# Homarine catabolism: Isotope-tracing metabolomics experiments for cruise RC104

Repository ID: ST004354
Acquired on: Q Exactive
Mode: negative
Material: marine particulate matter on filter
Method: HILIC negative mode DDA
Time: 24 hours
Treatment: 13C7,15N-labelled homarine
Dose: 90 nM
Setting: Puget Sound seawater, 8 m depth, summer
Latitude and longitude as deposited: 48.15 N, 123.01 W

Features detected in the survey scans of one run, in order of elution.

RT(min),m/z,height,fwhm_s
15.55,160.948,1.2e4,39
15.55,161.082,1.1e4,19
15.57,136.050,8.2e4,21
15.57,110.035,6.7e4,19
15.57,163.062,6.7e4,19
15.57,130.040,6.7e4,17
15.57,95.024,6.4e4,17
15.57,121.051,6.3e4,21
15.57,133.051,5.7e4,20
15.57,118.040,4.9e4,21
15.57,157.051,4.7e4,18
15.57,159.067,3.6e4,10
15.57,188.953,3.3e4,31
15.57,125.034,2.9e4,19
15.57,201.077,1.7e4,11
15.57,173.046,1.6e4,20
15.57,98.035,1.6e4,19
15.57,216.088,1.5e4,9
15.57,292.913,1.4e4,23
15.57,221.154,1.4e4,54
15.57,164.082,1.2e4,14
15.57,104.024,1.2e4,14
15.61,194.930,4.1e4,9
15.61,212.876,1.7e4,14
15.63,68.013,6.7e4,14
15.63,107.024,5.3e4,19
15.63,121.028,3.2e4,11
15.63,117.019,1.7e4,23
15.66,212.026,1.6e4,28
15.66,257.947,1.4e4,8
15.68,128.967,2.5e4,30
15.70,96.976,4.2e4,67
15.70,212.239,1.3e4,11
15.72,211.911,4.2e4,13
15.74,144.974,3.4e4,48
15.74,212.131,3.3e4,45
15.76,107.024,6.8e4,5
15.76,131.035,5.9e4,6
15.76,138.030,2.7e4,6
15.76,118.003,1.5e4,62
15.78,134.960,2.9e4,34
15.78,199.169,1.3e4,21
15.80,220.916,1.5e4,39
15.83,78.918,5.6e4,9
15.83,87.007,4.0e4,10
15.83,212.236,3.4e4,16
15.83,89.023,2.6e4,8
15.83,157.010,2.1e4,10
15.83,134.893,1.9e4,13
15.83,206.162,1.7e4,55
15.83,112.998,1.3e4,12
15.83,137.046,1.2e4,19
15.85,61.115,7.5e4,10
15.85,211.278,4.2e4,9
15.85,212.018,3.2e4,9
15.85,144.056,2.6e4,13
15.85,211.914,1.9e4,13
15.85,139.050,1.7e4,13
15.85,89.013,1.3e4,34
15.85,273.925,1.2e4,14
15.87,92.966,1.9e4,17
15.87,200.953,1.3e4,44
15.89,61.036,2.8e4,18
15.89,61.115,2.4e4,7
15.93,131.035,5.9e4,12
15.93,138.936,1.5e4,5
15.95,212.016,2.8e4,8
15.95,160.953,1.6e4,37
15.95,71.012,1.4e4,21
15.95,114.985,1.4e4,68
15.97,184.007,1.7e4,70
15.97,157.010,1.3e4,17
15.99,284.267,1.1e4,33
16.01,211.279,3.7e4,12
16.01,232.924,1.4e4,9
16.01,267.902,1.3e4,10
16.01,151.061,1.2e4,7
16.03,172.062,2.0e4,7
16.03,190.073,1.6e4,67
16.03,135.066,1.3e4,33
16.05,165.077,1.4e4,36
16.05,151.050,1.2e4,16
16.05,158.046,1.2e4,14
16.08,84.019,1.5e4,22
16.08,115.050,1.5e4,22
16.08,213.058,1.2e4,14
16.08,139.974,1.1e4,20
16.11,63.991,1.3e4,17
16.11,248.965,1.1e4,47
16.13,76.997,1.6e4,15
16.13,96.983,1.4e4,64
16.13,61.006,1.4e4,20
16.13,227.057,1.1e4,35
16.15,131.035,5.8e4,6
16.15,80.010,2.9e4,153
16.15,316.901,1.6e4,10
16.15,156.056,1.3e4,11
16.15,108.038,1.2e4,15
16.17,222.929,4.8e4,100
16.17,61.003,1.6e4,49
16.17,117.091,1.3e4,40
16.17,340.916,1.2e4,16
16.17,232.964,1.2e4,15
16.20,190.918,3.8e4,108
16.20,212.131,3.1e4,39
16.20,98.948,2.3e4,163
16.20,199.170,1.6e4,14
16.22,211.912,4.6e4,10
16.22,78.958,1.6e4,18
16.24,265.910,1.4e4,32
16.27,261.913,1.5e4,17
16.27,221.154,1.3e4,25
16.27,125.898,1.3e4,8
16.28,110.035,7.7e4,5
16.28,107.024,7.3e4,8
16.28,130.040,7.2e4,5
16.28,131.035,7.1e4,6
16.28,118.040,6.1e4,5
16.28,108.019,5.5e4,8
16.28,65.997,4.4e4,12
16.28,125.034,4.4e4,8
16.28,66.008,4.3e4,25
16.28,159.066,4.1e4,6
16.28,111.019,3.9e4,6
16.28,149.046,3.8e4,14
16.28,113.034,3.7e4,9
16.28,96.008,3.1e4,6
16.28,140.045,3.1e4,6
16.28,119.024,3.1e4,20
16.28,116.024,2.3e4,6
16.28,146.035,2.2e4,15
16.28,69.008,2.0e4,24
16.28,179.057,1.7e4,13
16.28,120.019,1.7e4,22
16.28,104.024,1.6e4,18
16.28,108.038,1.5e4,11
16.28,157.011,1.4e4,14
16.28,117.019,1.3e4,34
16.28,270.065,1.2e4,109
16.30,96.055,3.0e4,12
16.30,107.037,1.9e4,31
16.30,135.030,1.7e4,20
16.30,133.059,1.6e4,41
16.30,61.992,1.2e4,31
16.30,61.003,1.2e4,37
16.30,211.917,1.2e4,18
16.30,92.032,1.1e4,35
16.30,315.883,1.1e4,9
16.33,212.874,3.5e4,14
16.33,211.279,3.4e4,9
16.33,293.176,2.2e4,17
16.33,215.082,1.7e4,58
16.33,304.886,1.1e4,14
16.34,254.912,2.0e4,6
16.34,212.362,1.1e4,31
16.37,203.928,1.8e4,60
16.37,200.953,1.4e4,16
16.37,154.086,1.2e4,20
16.37,199.938,1.1e4,36
16.40,125.899,1.2e4,12
16.45,121.028,3.1e4,42
16.45,271.900,1.4e4,28
16.45,95.060,1.3e4,42
16.47,212.017,3.6e4,51
16.47,258.944,1.8e4,80
16.47,295.887,1.4e4,19
16.47,157.011,1.2e4,17
16.47,125.899,1.2e4,8
16.48,61.115,3.0e4,16
16.48,212.237,2.8e4,19
16.48,187.930,1.2e4,22
16.48,275.891,1.2e4,12
16.52,143.914,3.6e4,88
16.52,273.925,1.4e4,56
16.57,157.051,8.0e4,7
16.57,171.067,7.5e4,7
16.57,150.066,7.4e4,10
16.57,121.039,6.0e4,8
16.57,162.066,5.1e4,8
16.57,133.039,3.1e4,7
16.57,146.071,2.9e4,7
16.57,198.078,2.5e4,7
16.57,191.057,2.1e4,10
16.57,201.077,2.1e4,10
16.57,119.060,1.8e4,20
16.57,212.025,1.6e4,51
16.57,164.082,1.6e4,22
16.57,118.003,1.4e4,34
16.57,220.944,1.3e4,10
16.57,115.050,1.3e4,11
16.57,102.987,1.2e4,6
16.59,131.035,8.8e4,8
16.59,130.040,8.1e4,8
16.59,107.024,6.6e4,16
16.59,175.062,5.0e4,7
16.59,149.046,3.4e4,8
16.59,189.077,3.2e4,26
16.59,116.024,2.6e4,16
16.59,164.045,2.4e4,14
16.59,232.924,2.1e4,29
16.59,194.905,1.8e4,83
16.59,94.003,1.7e4,5
16.59,322.918,1.4e4,54
16.61,211.911,4.0e4,13
16.61,211.279,3.8e4,23
16.61,220.916,1.4e4,23
16.61,211.786,1.2e4,17
16.63,165.018,2.9e4,33
16.65,135.035,1.5e4,27
16.65,324.883,1.2e4,16
16.65,125.898,1.2e4,29
16.65,152.954,1.2e4,11
16.67,222.914,2.7e4,16
16.67,246.929,1.2e4,10
16.69,61.017,7.9e4,12
16.69,209.009,4.7e4,25
16.69,112.984,1.9e4,31
16.69,178.061,1.6e4,18
16.69,158.955,1.6e4,18
16.69,261.913,1.3e4,10
16.71,263.911,1.7e4,72
16.71,174.066,1.5e4,14
16.71,283.880,1.3e4,28
16.71,200.953,1.3e4,16
16.73,63.991,1.5e4,15
16.73,61.026,1.3e4,37
16.75,155.999,2.3e4,10
16.75,241.923,2.0e4,18
16.75,109.076,1.9e4,26
16.75,62.999,1.4e4,16
16.75,284.267,1.2e4,16
16.77,99.924,3.4e4,41
16.79,61.036,2.1e4,14
16.79,157.011,1.6e4,22
16.79,136.978,1.4e4,25
16.79,100.945,1.2e4,9
16.82,290.922,1.6e4,13
16.85,131.035,5.7e4,10
16.85,304.886,2.0e4,9
16.85,112.039,1.7e4,24
16.85,117.019,1.5e4,41
16.85,221.154,1.3e4,31
16.85,184.062,1.2e4,11
16.88,212.017,3.3e4,19
16.88,356.894,1.9e4,33
16.90,61.036,3.3e4,22
16.90,212.122,2.1e4,42
16.90,295.887,2.0e4,31
16.92,211.279,4.3e4,14
16.92,212.237,3.5e4,6
16.92,212.361,1.3e4,13
16.92,203.093,1.2e4,22
16.92,90.965,1.1e4,26
16.94,117.927,2.3e4,40
16.94,152.954,1.2e4,10
16.94,206.162,1.1e4,41
16.96,131.035,5.4e4,8
16.96,112.984,1.7e4,37
16.96,211.066,1.6e4,15
16.96,126.030,1.1e4,14
16.96,199.956,1.1e4,13
16.98,264.412,1.7e4,15
16.98,157.010,1.2e4,9
16.98,158.071,1.1e4,11
17.03,131.035,8.6e4,8
17.03,121.051,6.9e4,19
17.03,98.023,6.8e4,68
17.03,107.043,5.6e4,14
17.03,121.039,5.4e4,14
17.03,65.997,5.4e4,11
17.03,108.019,5.2e4,14
17.03,138.066,4.6e4,13
17.03,94.912,2.7e4,18
17.03,94.003,2.6e4,22
17.03,84.019,2.5e4,19
17.03,274.909,2.4e4,14
17.03,110.023,2.1e4,29
17.03,69.008,2.0e4,18
17.03,191.057,1.8e4,13
17.03,228.088,1.6e4,15
17.03,76.003,1.6e4,28
17.03,154.061,1.5e4,20
17.03,135.066,1.4e4,19
17.03,137.046,1.4e4,16
17.03,160.062,1.4e4,17
17.03,135.019,1.2e4,9
17.05,212.131,4.0e4,45
17.05,96.055,3.7e4,11
17.05,135.981,2.5e4,41
17.05,164.082,1.6e4,15
17.05,104.024,1.5e4,10
17.05,270.065,1.4e4,21
17.05,178.061,1.3e4,13
17.07,66.008,4.3e4,13
17.07,61.115,2.6e4,26
17.07,76.987,2.6e4,19
17.07,212.876,1.6e4,18
17.07,135.030,1.4e4,17
17.07,141.029,1.1e4,12
17.09,220.916,1.8e4,8
17.09,61.002,1.3e4,34
17.13,61.017,7.5e4,5
17.13,61.998,3.0e4,23
17.13,121.028,2.8e4,18
17.15,273.925,2.3e4,5
17.15,304.886,1.7e4,20
17.15,261.913,1.6e4,20
17.15,282.897,1.3e4,8
17.17,338.896,1.8e4,54
17.17,61.025,1.5e4,44
17.17,95.060,1.4e4,49
17.17,185.082,1.4e4,17
17.17,188.057,1.1e4,22
17.19,154.086,1.5e4,48
17.22,212.017,3.4e4,28
17.22,288.958,1.5e4,15
17.22,296.897,1.2e4,14
17.22,115.014,1.1e4,16
17.26,203.928,1.7e4,17
17.26,61.005,1.3e4,22
17.26,322.918,1.3e4,16
17.26,115.050,1.2e4,25
17.28,112.936,1.7e4,27
17.28,61.003,1.3e4,37
17.28,200.953,1.2e4,11
17.30,211.911,5.0e4,7
17.30,254.912,1.9e4,9
17.30,89.013,1.7e4,12
17.30,135.066,1.4e4,43
17.30,93.044,1.3e4,14
17.30,315.882,1.3e4,22
17.30,141.029,1.2e4,9
17.30,176.046,1.1e4,17
17.30,183.067,1.1e4,10
17.32,212.236,3.7e4,9
17.32,121.028,2.8e4,18
17.32,249.912,1.5e4,10
17.35,246.912,1.8e4,10
17.35,118.003,1.6e4,22
17.35,143.070,1.2e4,8
17.37,194.930,1.5e4,27
17.37,199.956,1.4e4,23
17.39,67.029,1.5e4,40
17.39,157.011,1.5e4,19
17.39,233.906,1.4e4,11
17.39,182.955,1.1e4,13
17.41,188.057,1.3e4,29
17.41,248.965,1.3e4,17
17.43,261.913,2.0e4,48
17.45,224.927,1.2e4,22
17.47,155.999,2.5e4,10
17.47,293.176,1.6e4,30
17.47,156.056,1.5e4,33
17.51,133.051,6.7e4,25
17.51,75.007,6.3e4,37
17.51,90.008,5.3e4,9
17.51,66.008,5.2e4,5
17.51,96.055,3.8e4,9
17.51,187.062,3.5e4,37
17.51,161.046,3.3e4,12
17.51,152.045,3.2e4,7
17.51,198.078,2.6e4,14
17.51,108.038,2.1e4,6
17.51,165.077,1.9e4,9
17.51,107.037,1.7e4,22
17.51,151.061,1.7e4,5
17.51,235.121,1.6e4,50
17.51,179.057,1.6e4,39
17.51,205.073,1.5e4,11
17.51,164.082,1.5e4,32
17.51,132.019,1.5e4,26
17.51,193.072,1.5e4,20
17.51,174.078,1.3e4,5
17.51,126.030,1.2e4,19
17.51,306.900,1.2e4,25
17.51,246.929,1.2e4,12
17.54,61.018,3.9e4,5
17.54,76.003,1.2e4,25
17.56,183.067,1.5e4,11
17.58,225.089,1.5e4,14
17.58,190.951,1.1e4,25
17.63,61.017,8.8e4,8
17.67,185.082,1.6e4,16
17.67,61.002,1.6e4,73
17.67,264.910,1.5e4,12
17.67,200.093,1.5e4,17
17.67,158.035,1.3e4,21
17.67,141.029,1.2e4,33
17.69,262.901,2.0e4,15
17.69,156.056,1.5e4,10
17.69,296.897,1.2e4,10
17.71,232.924,2.2e4,44
17.71,129.054,1.7e4,84
17.71,275.409,1.4e4,16
17.73,147.030,1.2e4,25
17.73,146.054,1.2e4,35
17.75,211.912,3.8e4,10
17.75,206.162,1.9e4,19
17.75,201.077,1.8e4,23
17.75,171.138,1.8e4,42
